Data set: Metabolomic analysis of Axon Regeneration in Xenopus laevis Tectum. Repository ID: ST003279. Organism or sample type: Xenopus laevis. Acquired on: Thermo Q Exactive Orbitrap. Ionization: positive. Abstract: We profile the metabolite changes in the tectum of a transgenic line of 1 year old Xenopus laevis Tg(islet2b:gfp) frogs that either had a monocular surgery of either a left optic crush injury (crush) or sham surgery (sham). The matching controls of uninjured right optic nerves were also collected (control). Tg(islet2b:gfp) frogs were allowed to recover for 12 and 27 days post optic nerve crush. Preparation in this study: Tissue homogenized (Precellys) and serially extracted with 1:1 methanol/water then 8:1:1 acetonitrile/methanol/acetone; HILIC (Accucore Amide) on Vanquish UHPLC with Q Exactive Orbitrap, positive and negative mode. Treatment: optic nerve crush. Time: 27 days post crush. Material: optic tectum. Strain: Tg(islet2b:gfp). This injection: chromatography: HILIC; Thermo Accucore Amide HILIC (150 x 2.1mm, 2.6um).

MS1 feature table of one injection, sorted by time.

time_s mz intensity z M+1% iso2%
162 497.2338 5.0e5 - - -
162 175.0010 4.8e5 - - -
162 631.2984 4.8e5 - - -
162 698.4212 4.8e5 1 49 31
162 144.9816 4.7e5 - - -
162 203.1747 4.7e5 - - -
162 127.1226 4.7e5 - - -
162 437.2340 4.5e5 - - -
162 158.1534 4.5e5 - - -
162 272.2936 4.5e5 - - -
162 641.3637 4.4e5 1 37 -
162 342.3353 4.3e5 - - -
162 331.2075 4.1e5 - - -
162 87.0920 4.0e5 - - -
162 133.0756 4.0e5 - - -
162 393.2843 4.0e5 - - -
162 587.2724 4.0e5 - - -
162 228.2313 3.9e5 - - -
162 685.3896 3.8e5 - - -
162 376.3558 3.8e5 - - -
162 359.2210 3.8e5 - - -
162 250.2003 3.7e5 - - -
162 119.0852 3.7e5 - - -
162 493.3114 3.7e5 1 50 -
162 186.1845 3.6e5 - - -
162 268.2106 3.6e5 - - -
162 752.5122 3.6e5 1 52 -
162 652.4087 3.6e5 - - -
162 97.0762 3.6e5 - - -
162 372.2576 3.5e5 - - -
162 675.3241 3.5e5 - - -
162 387.0855 3.4e5 - - -
162 719.3501 3.4e5 - - -
162 543.2461 3.4e5 - - -
162 193.1329 3.4e5 - - -
162 173.0779 3.3e5 - - -
162 71.0819 3.3e5 - - -
162 251.1843 3.3e5 - - -
162 537.3375 3.3e5 1 34 -
162 330.1986 3.3e5 - - -
162 449.2854 3.3e5 - - -
162 421.3154 3.3e5 - - -
162 200.2365 3.2e5 - - -
162 121.9742 3.2e5 - - -
162 195.0982 3.2e5 - - -
162 200.2001 3.2e5 - - -
162 242.2468 3.1e5 - - -
162 742.4476 3.1e5 1 59 -
162 740.4603 3.1e5 - - -
162 303.1191 3.1e5 - - -
162 400.3041 3.1e5 - - -
162 371.0908 3.0e5 - - -
162 114.1276 3.0e5 - - -
162 119.1177 3.0e5 - - -
162 172.1690 2.9e5 - - -
162 155.1173 2.9e5 - - -
162 696.4352 2.9e5 - - -
162 354.4077 2.8e5 - - -
162 784.4870 2.8e5 - - -
162 483.2465 2.8e5 - - -
162 481.2600 2.8e5 - - -
162 280.2988 2.8e5 - - -
162 148.0963 2.7e5 - - -
162 541.2599 2.7e5 - - -
162 91.0535 2.7e5 - - -
162 340.3560 2.7e5 - - -
162 288.2884 2.6e5 - - -
162 460.2673 2.6e5 - - -
162 222.1691 2.5e5 - - -
162 200.0535 2.5e5 - - -
162 230.2469 2.5e5 - - -
162 144.1378 2.5e5 - - -
162 786.4734 2.5e5 1 45 -
162 374.2608 2.5e5 - - -
162 210.1340 2.4e5 - - -
162 328.3196 2.4e5 - - -
162 90.9768 2.4e5 - - -
162 796.5382 2.3e5 - - -
162 527.2725 2.3e5 - - -
162 240.9661 2.3e5 - - -
162 656.3918 2.2e5 - - -
162 134.0959 2.2e5 - - -
162 599.3878 2.2e5 - - -
162 286.3092 2.2e5 - - -
162 836.5186 2.1e5 - - -
162 212.2001 2.1e5 - - -
162 82.0529 2.1e5 - - -
162 121.0161 2.1e5 - - -
162 140.0677 2.1e5 - - -
162 334.2857 2.1e5 - - -
162 581.3637 2.1e5 - - -
162 362.3037 2.0e5 - - -
162 286.2726 2.0e5 - - -
162 141.1018 2.0e5 - - -
162 585.2861 2.0e5 - - -
162 729.4151 2.0e5 - - -
162 129.1383 2.0e5 - - -
162 571.2982 1.9e5 - - -
162 615.3245 1.9e5 - - -
162 472.3614 1.9e5 - - -
162 220.0895 1.9e5 - - -
162 464.3448 1.9e5 - - -
162 774.5406 1.9e5 1 62 -
162 424.3615 1.8e5 - - -
162 342.2105 1.8e5 - - -
162 101.1074 1.8e5 - - -
162 425.2855 1.8e5 - - -
162 526.4292 1.8e5 - - -
162 159.1122 1.8e5 - - -
162 276.2676 1.8e5 - - -
162 94.0653 1.7e5 - - -
162 465.2594 1.7e5 - - -
162 283.1739 1.7e5 - - -
162 506.3230 1.7e5 - - -
162 434.2653 1.7e5 - - -
162 90.0916 1.7e5 - - -
162 460.3097 1.7e5 - - -
162 372.2419 1.7e5 - - -
162 342.3720 1.5e5 - - -
162 438.3775 1.5e5 - - -
162 830.4999 1.5e5 - - -
162 405.0517 1.4e5 - - -
168 154.0717 3.3e5 - - -
171 261.1297 8.1e5 1 12 -
171 305.1557 8.0e5 1 17 -
171 81.0451 6.4e5 - - -
171 365.1557 6.0e5 1 15 -
171 69.0452 5.8e5 - - -
171 409.1816 5.2e5 - - -
171 121.0160 5.2e5 - - -
171 321.1296 4.8e5 - - -
171 597.3373 4.5e5 1 32 -
171 285.3265 4.3e5 1 15 -
171 453.2076 4.1e5 1 22 -
171 631.2982 3.9e5 - - -
171 553.3113 3.8e5 - - -
171 393.2077 3.8e5 - - -
171 641.3634 3.7e5 - - -
171 330.3138 3.5e5 - - -
171 277.1037 3.5e5 - - -
171 497.2337 3.4e5 - - -
171 132.0028 3.2e5 - - -
171 132.1015 3.2e5 - - -
171 119.1177 3.2e5 - - -
171 493.3113 3.0e5 1 22 -
171 116.1068 2.9e5 - - -
171 146.0183 2.8e5 - - -
171 272.2935 2.7e5 - - -
171 342.3351 2.7e5 - - -
171 81.9882 2.6e5 - - -
171 685.3895 2.6e5 1 45 -
171 233.0776 2.5e5 - - -
171 359.2209 2.5e5 - - -
171 509.2855 2.4e5 - - -
171 541.2597 2.3e5 - - -
171 543.2461 2.2e5 - - -
171 340.3560 2.1e5 - - -
171 203.1747 1.9e5 - - -
171 202.1793 1.9e5 - - -
171 101.1074 1.9e5 - - -
171 537.3375 1.8e5 - - -
171 527.2724 1.7e5 - - -
171 371.0907 1.7e5 - - -
171 254.2831 1.7e5 - - -
171 200.2001 1.7e5 - - -
171 581.3634 1.6e5 - - -
171 465.2596 1.6e5 - - -
171 119.0852 1.6e5 - - -
171 449.2853 1.6e5 - - -
171 483.2461 1.6e5 - - -
171 393.2842 1.6e5 - - -
171 188.1638 1.5e5 - - -
171 278.0661 1.5e5 - - -
171 121.9741 1.4e5 - - -
172 272.2572 1.2e6 1 18 -
172 432.2785 1.2e6 1 19 -
172 228.2677 1.1e6 1 15 -
172 217.1038 1.1e6 - - -
172 348.3246 1.1e6 1 22 -
172 118.0861 1.1e6 - - -
172 154.0718 1.0e6 - - -
172 326.3767 1.0e6 1 26 -
172 178.0717 9.7e5 1 8 -
172 282.1899 9.6e5 1 17 -
172 136.0613 9.5e5 - - -
172 576.4082 9.0e5 1 29 -
172 263.0878 8.9e5 1 23 -
172 314.3039 8.5e5 1 27 -
172 620.4343 8.5e5 1 33 -
172 318.2778 8.3e5 1 25 -
172 353.1438 8.1e5 1 33 -
172 476.3046 8.0e5 1 27 -
172 532.3821 7.8e5 1 35 -
172 141.1381 7.6e5 - - -
172 296.2935 7.2e5 1 20 -
172 313.3199 7.1e5 1 22 -
172 139.1225 6.9e5 - - -
172 205.0786 6.9e5 - - -
172 312.2883 6.8e5 1 18 -
172 130.1587 6.4e5 - - -
